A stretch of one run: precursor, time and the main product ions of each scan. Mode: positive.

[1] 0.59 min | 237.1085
219.099 100
104.072 11
151.078 11
185.090 11
90.052 8
129.067 8
148.059 6

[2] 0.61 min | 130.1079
130.109 100
85.048 14

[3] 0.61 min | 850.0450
808.007 100
809.004 29
245.944 23
655.969 15
675.983 13
563.943 12
807.908 10
810.004 10
210.919 9
360.927 9
676.976 9
655.904 8
359.919 8
243.944 7
246.995 7
299.944 7
850.045 7
386.128 6
540.201 6
247.941 6
258.963 6
675.942 6
244.904 6
246.920 5
216.967 5
319.133 5
716.002 5
789.972 5

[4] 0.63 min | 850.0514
808.003 100
809.007 33
675.985 28
185.950 17
850.046 16
243.938 12
227.931 9
245.933 8
257.992 8
399.929 8
248.917 7
183.951 7
563.962 7
359.063 6
655.969 6
543.962 6
238.050 6
257.937 6
319.961 6
232.926 5
236.953 5
293.953 5
695.963 5
246.924 5
247.935 5
296.954 5
358.940 5
462.009 5

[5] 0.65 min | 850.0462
807.994 100
675.967 18
243.939 17
245.939 16
563.971 14
247.933 11
318.937 10
809.010 10
850.052 10
755.033 7
772.076 7
175.981 6
244.929 6
370.968 6
543.939 6
623.896 6
185.946 6
195.009 6
411.943 6
208.927 5
225.935 5
291.933 5
151.990 5
358.931 5
686.926 5
693.989 5
256.962 5
266.925 5

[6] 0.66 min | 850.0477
808.003 100
675.982 20
809.013 16
850.057 13
236.959 7
225.926 6
245.928 6
317.943 5
541.937 4
143.017 4
583.982 4
563.971 4
807.879 4
228.928 4
246.915 4
248.905 4
503.984 4
244.928 4
289.945 3
299.929 3
808.863 3
584.974 3
680.729 3
362.087 3
731.059 3
807.580 3
212.919 3
458.156 3

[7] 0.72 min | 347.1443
214.108 100
347.140 27
134.044 12
168.102 10
215.109 9
81.070 8
86.057 7
88.037 6
169.104 6
140.105 5
297.132 4
216.130 4
168.052 4
213.115 4
329.134 4
280.152 4
204.159 4
256.147 3
333.296 3
294.117 3
172.061 3
186.113 3
250.073 3
155.093 3
164.072 3
175.035 3
303.067 3
171.079 3

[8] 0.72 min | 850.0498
808.004 100
808.991 29
245.939 29
850.053 18
675.971 15
247.941 14
348.974 13
248.918 12
212.915 11
232.921 10
250.908 9
449.089 9
233.910 8
466.980 8
655.973 8
231.011 7
583.965 7
764.755 7
787.490 7
248.991 6
283.911 6
322.125 6
461.978 6
576.935 6
185.947 6
202.972 6
231.920 6
289.946 6

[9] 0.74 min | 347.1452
214.107 100
347.149 25
215.110 17
168.102 8
88.040 5
216.114 5
179.045 4
246.146 4
303.123 4
109.098 3
196.094 3
302.129 3
186.110 3
200.065 3
145.097 3
232.006 3
214.053 3
157.106 3
329.133 3
132.090 3
134.042 2
311.166 2
104.079 2
134.077 2
169.103 2
265.102 2
307.074 2
283.138 2

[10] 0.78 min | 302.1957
302.199 100
102.091 35
300.201 10
172.095 9
128.098 9
243.100 9
284.158 9
257.053 8
219.214 8
231.970 7
294.128 7
207.075 7
216.033 7
242.156 6
147.048 6
142.943 5
284.123 5
210.112 4
209.958 4

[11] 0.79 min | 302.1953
302.197 100
102.090 12
129.075 7
161.097 6
105.003 6
270.128 6
172.098 5
257.221 5
142.083 5
186.129 5
274.107 5
241.095 5
170.917 4
286.281 4
123.101 4
247.165 4
276.875 4
103.094 4
280.003 3
300.151 3
299.126 3
195.071 2
256.099 2
177.098 2
284.115 2

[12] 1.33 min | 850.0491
808.000 100
245.934 21
246.924 20
850.051 16
185.947 12
675.979 12
212.908 10
808.993 10
247.940 10
543.952 10
449.449 9
130.108 9
583.975 9
297.931 8
270.080 8
471.954 8
295.935 8
357.980 8
294.899 7
358.928 7
370.968 7
227.918 7
225.963 7
693.999 7
211.966 6
244.924 6
319.943 6
587.020 6

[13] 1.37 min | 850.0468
807.999 100
245.941 39
809.010 23
675.982 22
543.962 13
695.999 12
452.961 11
225.945 11
320.929 10
810.004 10
850.044 10
99.995 10
677.001 9
359.943 8
337.940 7
236.959 7
132.020 7
225.904 7
263.946 7
474.943 7
515.963 7
563.971 7
256.959 6
368.980 6
217.967 6
228.911 6
341.951 6
365.858 6

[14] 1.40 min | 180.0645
105.033 100
180.066 17
123.042 9
177.059 7
116.035 6
163.075 6
105.061 5
140.954 5
118.932 4
134.007 4

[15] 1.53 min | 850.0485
808.004 100
809.023 23
675.977 12
676.102 11
215.960 9
337.931 9
437.868 9
583.996 9
810.008 9
272.921 8
244.925 8
182.978 7
488.792 7
161.006 6
235.978 6
470.948 6
151.007 6
173.987 6
332.978 6
583.950 6
113.946 6
245.935 6
479.854 6
644.923 6
225.919 5
299.916 5
348.970 5
249.880 5

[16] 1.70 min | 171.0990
171.099 100
98.018 20
90.950 13
97.102 11
153.047 10
151.969 9
126.090 9
165.998 8
131.973 7
114.970 6
158.002 5

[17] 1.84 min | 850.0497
807.995 100
245.938 32
655.970 31
675.979 25
451.961 21
431.939 18
515.976 17
809.066 16
397.432 14
580.900 14
667.977 14
635.976 14
246.915 13
291.933 13
543.966 13
826.317 13
234.942 10
247.940 10
176.994 10
256.959 10
461.996 10
563.944 10
168.844 9
225.933 9
247.069 9
249.907 9
808.948 9
317.937 9

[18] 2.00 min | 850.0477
808.004 100
245.938 30
808.992 17
850.049 14
675.989 12
299.932 8
675.966 8
810.000 8
583.976 7
319.933 7
227.927 7
210.922 7
357.949 7
469.951 6
766.828 6
244.926 6
327.972 6
180.970 6
452.954 6
809.562 6
246.921 5
187.947 5
281.935 5
473.969 5
585.785 5
810.084 5
228.915 5
655.866 5

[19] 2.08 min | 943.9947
944.002 100
508.970 14
730.400 11
806.723 11
756.033 10
321.922 9
849.035 9
788.541 7
902.005 7
601.793 6
337.112 6
878.719 6
673.920 5
659.875 5
733.769 5
175.988 5

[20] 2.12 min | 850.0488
807.999 100
850.037 13
451.939 12
675.986 9
243.941 9
245.935 8
185.943 7
808.998 7
543.954 7
319.934 6
212.919 5
232.919 5
247.938 5
268.914 5
675.945 5
226.912 4
391.936 4
472.928 4
637.529 4
751.192 4
349.948 4
389.043 4
213.101 3
320.915 3
346.976 3
396.145 3
561.822 3
226.949 3

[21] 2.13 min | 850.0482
807.995 100
675.985 17
182.965 11
245.940 11
248.915 10
236.956 10
809.030 10
464.955 9
523.987 8
441.994 7
170.083 6
179.983 6
287.997 6
304.007 6
317.928 6
339.932 6
350.972 6
344.934 6
247.942 6
275.984 6
328.966 6
246.924 5
290.096 5
196.060 5
372.150 5
429.951 5
636.913 5
676.991 5

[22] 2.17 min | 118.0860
118.085 100
115.024 10

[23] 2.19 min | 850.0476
808.001 100
808.995 22
245.934 17
850.041 8
246.919 8
451.945 8
675.966 7
247.935 6
175.989 6
182.973 6
694.011 6
151.946 5
431.934 5
151.005 5
676.015 5
173.992 5
701.236 5
589.191 4
452.937 4
231.916 4
271.932 4
200.911 4
503.167 4
207.920 4
248.906 4
334.978 4
394.933 4
254.967 4

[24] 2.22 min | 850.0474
808.003 100
809.019 28
675.986 22
183.955 8
299.924 7
608.572 7
245.930 6
317.946 6
182.965 6
655.995 6
543.986 6
850.056 6
456.957 5
563.966 5
482.992 5
693.987 5
808.928 5
93.013 5
264.929 5
583.974 5
243.941 4
411.936 4
763.017 4
808.879 4
173.991 4
429.957 4
501.006 4
635.922 4

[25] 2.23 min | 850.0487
808.000 100
675.981 13
809.009 13
247.937 11
808.090 10
677.002 8
339.945 8
850.043 6
143.066 6
200.985 6
248.914 6
275.020 5
299.070 5
657.017 5
175.988 5
212.911 5
472.207 5
245.923 5
317.930 5
545.023 5
551.266 5
321.927 5
635.958 5
226.911 4
244.919 4
673.149 4
781.123 4
217.045 4

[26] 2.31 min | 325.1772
325.178 100
207.114 20
81.986 10
164.072 9
168.020 8
194.063 7
136.079 7
323.145 7
252.981 5
141.067 4
82.060 4

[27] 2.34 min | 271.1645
156.011 100
108.042 51
271.165 25
217.109 13
92.050 12
196.095 12
211.084 12
223.076 11
174.015 11
109.041 10
185.055 10
212.063 10
154.090 9
215.145 8
82.029 7
210.091 7
256.163 6
116.018 5

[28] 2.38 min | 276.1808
276.180 100
104.068 20
140.079 3
120.081 3
111.078 2
202.086 2
211.127 2
187.077 2
232.112 2
157.030 2
168.989 2
240.079 2
112.075 2
258.088 2
177.055 2
258.170 2
139.919 1
203.050 1

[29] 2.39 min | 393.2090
393.213 100
301.114 13
182.085 13
122.079 11
334.064 11
131.080 9
227.038 9
251.075 9
169.082 8
196.068 8
337.177 8
376.194 8
391.219 8
215.065 7
215.145 7
142.066 7
338.185 7
162.076 6
217.036 6
333.112 6
149.032 6
197.095 5
289.074 5

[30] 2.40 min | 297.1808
297.181 100
136.078 17
197.126 9
98.099 8
183.070 7
249.163 6
151.119 6
257.251 6
137.083 5
101.062 5
220.062 4
282.122 4
175.118 4
295.119 4
124.034 4
196.082 4
237.072 3
199.822 3
239.064 3
295.169 3
222.084 3
239.234 3
278.012 3
279.167 3
193.086 3

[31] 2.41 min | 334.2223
334.223 100
104.069 17
149.061 16
298.202 7
332.212 4
183.046 4
194.125 3
280.184 3
152.106 3
146.103 3
171.107 3
168.142 3
85.027 3
89.061 3
274.211 2
124.072 2
153.091 2
230.176 2
143.086 2
314.087 2
174.131 2
281.134 2
149.093 2
152.078 2
187.120 2
173.097 2
213.093 2
122.086 2

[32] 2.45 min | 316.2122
316.212 100
102.091 19
123.118 7
201.123 5
314.157 5
199.179 5
285.120 3
200.094 3
302.354 3
300.217 3
192.102 3
237.097 3
196.132 2
254.087 2
271.083 2
157.135 2
171.096 2
149.064 2
269.047 2
299.104 2
95.083 2
159.118 2
155.117 2
102.068 2
133.045 2
189.055 2
193.115 2
253.098 2

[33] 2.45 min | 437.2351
437.234 100
229.075 13
421.177 11
296.126 10
181.028 9
289.162 9
86.053 8
136.074 7
198.095 7
299.125 7
382.161 7
95.059 7
133.087 7
181.102 7
215.051 7
297.132 7
144.094 6
148.036 6
214.076 6
331.070 6
155.977 5
195.075 5
198.052 5
249.109 5
294.131 5
316.161 5
126.095 5
238.083 5

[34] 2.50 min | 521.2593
521.256 100
292.993 12
519.266 9
484.221 8
359.159 8
280.112 7
171.060 7
246.130 7
95.072 7
238.049 7
364.174 7
172.078 6
152.061 6
214.083 6
290.115 6
437.010 6
191.079 6
361.203 6
410.087 6
486.201 6
153.025 6
223.093 5
238.114 5
276.182 5
187.110 5
306.168 5
469.732 5
133.086 5

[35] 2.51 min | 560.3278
543.304 100
276.180 59
544.317 22
133.084 20
560.320 18
83.047 17
287.143 17
177.109 15
499.281 14
544.286 13
87.044 12
261.144 12
89.053 11
182.087 11
217.110 11
452.946 10
392.200 10
558.229 10
211.021 9
265.149 9
355.130 9
390.154 9
100.046 8
182.071 8
208.089 8
221.128 8
525.177 8
195.125 8

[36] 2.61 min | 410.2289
410.228 100
261.158 12
289.155 11
149.070 8
271.131 7
223.108 6
181.095 6
288.143 6
241.119 5
187.120 5
201.141 5
242.095 4
167.088 4
285.150 4
200.112 4
211.104 4
193.097 4
306.176 4
173.105 4
307.204 4
238.094 4
239.107 4
259.142 4
232.116 3
161.113 3
163.085 3
246.142 3
155.055 3

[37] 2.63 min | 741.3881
741.385 100
434.194 7
520.270 5
191.143 5
321.136 5
738.464 4
547.107 4
267.113 4
299.133 4
415.175 4
243.053 4
721.394 4
250.208 4
456.665 4
498.258 4
540.255 4
89.064 3
122.081 3
166.082 3
291.996 3
348.764 3
384.123 3
575.172 3
133.084 3
207.076 3
336.139 3
524.268 3
326.124 3

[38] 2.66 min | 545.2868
542.277 100
545.285 99
542.777 44
89.060 30
543.276 22
133.086 11
111.043 10
543.786 9
207.051 8
87.045 8
508.001 6
217.106 5
251.082 5
181.039 4
277.098 4
189.039 4
261.131 4
167.072 3
163.031 3
393.208 3
177.116 3
521.276 3
233.065 3
173.083 2
199.122 2
265.134 2
508.491 2
525.782 2

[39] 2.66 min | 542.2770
542.278 100
89.059 24
133.087 22
207.055 19
349.183 10
507.493 9
508.001 9
498.499 8
277.099 7
151.096 7
95.046 7
177.109 6
199.107 6
99.043 6
272.152 6
451.489 6
365.150 5
393.208 5
243.118 5
233.070 5
189.044 5
498.253 5
163.028 5
305.158 5
520.252 5
182.071 4
161.065 4
175.099 4

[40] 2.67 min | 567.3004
567.299 100
564.291 97
564.793 56
89.060 24
565.293 23
133.085 18
251.081 11
565.790 8
177.112 7
207.053 6
189.048 6
305.156 5
161.062 4
174.074 4
437.233 4
542.289 4
233.071 4
87.042 4
393.210 3
134.090 3
139.059 3
173.078 2
277.098 2
349.178 2
498.746 2
163.026 2
259.082 2
145.017 2

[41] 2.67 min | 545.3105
89.060 100
542.781 81
542.278 75
133.084 66
177.115 32
543.276 22
277.099 20
233.068 18
251.080 18
543.774 18
498.502 16
245.938 15
239.149 14
451.493 14
189.048 14
520.258 14
109.066 13
113.062 12
243.121 12
195.124 11
207.051 10
111.042 9
87.039 9
145.017 9
499.009 9
181.038 8
155.070 8
129.052 8

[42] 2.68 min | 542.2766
542.278 100
89.058 38
133.085 16
498.489 14
321.121 12
507.501 12
243.126 10
111.043 10
277.098 10
207.056 10
87.045 7
155.072 6
395.486 6
177.105 5
225.111 5
442.482 5
373.107 5
393.207 4
305.148 4
451.498 4
246.926 4
283.152 4
428.203 4
247.929 4
282.126 4
239.151 4
246.134 4
272.153 4

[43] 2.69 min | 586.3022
586.304 100
207.054 12
251.080 7
89.061 7
163.027 5
277.095 5
133.085 4
233.069 4
189.040 4
87.045 4
177.112 4
393.212 4
305.156 3
145.021 3
481.272 3
542.782 3
243.119 2
173.084 2
129.055 2
113.057 2
459.226 2
205.039 2
225.060 2
182.073 2
564.283 2
578.317 2
90.066 2
534.302 2

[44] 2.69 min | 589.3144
586.304 100
589.312 71
586.805 58
89.060 27
587.309 24
133.085 19
207.055 11
277.096 7
177.110 6
564.294 6
163.027 6
181.035 6
233.071 6
189.044 5
251.082 5
587.804 5
321.121 5
393.205 4
564.800 4
365.149 4
327.201 3
239.149 3
145.016 3
111.043 2
113.061 2
243.124 2
87.044 2
175.098 2

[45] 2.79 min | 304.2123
304.212 100
104.071 69
285.126 15
182.156 7
271.153 5
138.125 4
302.182 4
259.140 4
235.077 4
257.129 4
95.084 3
240.102 3
148.093 3
243.109 3
100.083 3
206.929 3
197.031 3
227.117 3
164.872 3
167.113 3
175.964 3
197.099 3
200.162 3
249.000 3
184.166 3
205.154 3
215.060 3
220.170 3

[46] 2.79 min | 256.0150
256.017 100
171.969 12
173.985 10
161.108 6
166.025 5
210.976 5
133.057 5
193.998 5
98.975 4
215.983 4
195.091 3
178.015 3
254.175 3
189.984 3
213.931 3
111.081 3
179.012 3
157.964 3
174.915 3
187.028 3
195.011 3
211.975 3
237.108 3
213.972 3
142.952 2
191.019 2
186.979 2
194.960 2

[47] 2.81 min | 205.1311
205.131 100
178.120 30
179.127 6
98.976 3
196.124 3
171.067 3
133.051 2
148.117 2
181.036 2
116.970 2
126.057 2
102.970 2
134.999 2
158.967 2
144.076 1
199.087 1
126.088 1
145.056 1
119.081 1

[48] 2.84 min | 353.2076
182.081 100
164.070 76
136.074 43
183.084 12
301.143 9
165.074 9
137.076 8
197.087 6
83.088 5
250.078 5
312.137 5
332.061 5
126.083 4
166.088 4
180.102 4
215.071 4
184.089 4
313.169 4
163.918 4
251.059 4
310.174 4
124.064 3
124.086 3
181.100 3
231.143 3
291.102 3
295.176 3
319.100 3

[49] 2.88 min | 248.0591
225.044 100
207.033 39
189.021 23
184.002 11
147.981 9
208.045 9
212.145 9
165.995 8
124.097 8
143.096 8
197.069 8
104.069 7
130.984 7
171.080 7
128.959 7
193.025 6
231.099 6
224.097 6
226.038 6
224.004 5
243.045 5
244.059 5
173.984 5
122.059 5
205.079 4
213.013 4

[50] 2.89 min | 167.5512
156.043 100
84.959 36
128.032 15
147.041 13
137.032 13
142.042 11
102.970 10
125.987 9
133.044 8
136.015 7
143.995 7
151.050 6
165.053 5
103.021 5
107.087 5
110.050 4
147.172 4
118.000 3
118.082 3
162.026 3
123.036 3
124.989 3
133.066 3
119.026 3
83.048 3
94.064 3
117.068 3
149.057 3

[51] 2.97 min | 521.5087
498.493 100
507.497 93
451.489 59
395.488 43
442.485 38
507.998 31
498.996 22
510.000 12
453.985 12
247.929 11
460.123 11
518.248 10
499.201 9
500.485 9
227.924 8
385.155 8
440.086 8
479.226 8
301.225 8
498.545 8
519.298 8
376.208 8
382.183 8
493.115 8
441.171 8
283.161 7
462.994 7
133.964 7
